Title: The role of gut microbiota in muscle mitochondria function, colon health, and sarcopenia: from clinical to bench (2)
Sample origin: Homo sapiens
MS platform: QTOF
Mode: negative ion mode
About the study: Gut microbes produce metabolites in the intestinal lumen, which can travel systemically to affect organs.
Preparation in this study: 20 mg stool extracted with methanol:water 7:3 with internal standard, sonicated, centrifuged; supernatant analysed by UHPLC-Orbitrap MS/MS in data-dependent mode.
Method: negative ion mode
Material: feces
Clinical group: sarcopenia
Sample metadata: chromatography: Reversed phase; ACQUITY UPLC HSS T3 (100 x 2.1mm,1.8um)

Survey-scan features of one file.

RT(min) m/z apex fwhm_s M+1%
3.87 421.114 8.8e2 3 -
3.87 466.001 8.0e2 3 -
3.87 231.123 7.3e2 5 -
3.87 603.336 6.6e2 2 -
3.87 424.033 6.3e2 2 -
3.87 424.218 5.9e2 7 -
3.87 141.092 4.8e2 3 -
3.87 1036.991 3.0e2 8 -
3.87 414.098 2.3e2 2 -
3.88 228.125 4.9e2 2 -
3.88 261.134 4.5e2 4 -
3.88 345.061 4.1e2 5 -
3.88 389.123 7.6e2 3 -
3.88 244.119 6.4e2 3 -
3.88 164.071 4.2e2 2 -
3.88 452.117 3.8e2 2 -
3.88 371.077 3.6e2 3 -
3.88 382.032 2.5e2 4 -
3.89 273.077 5.6e2 3 -
3.89 257.081 3.9e2 2 -
3.89 257.139 3.2e2 4 -
3.90 157.087 8.9e2 24 -
3.90 402.153 7.0e2 5 -
3.90 217.107 5.7e2 4 -
3.90 374.058 3.7e2 2 -
3.90 136.077 3.4e2 2 -
3.91 348.165 1.4e3 3 28
3.91 305.150 1.3e3 4 -
3.91 321.146 1.2e3 3 -
3.91 373.185 5.0e2 11 -
3.91 255.123 4.4e2 3 -
3.91 331.138 4.2e2 2 -
3.91 339.156 4.1e2 2 -
3.91 165.913 3.9e2 3 -
3.92 200.129 1.3e3 3 -
3.92 448.008 5.3e2 3 -
3.92 167.035 4.7e2 2 -
3.92 351.155 3.5e2 3 -
3.92 444.128 3.3e2 4 -
3.93 287.185 5.6e2 2 -
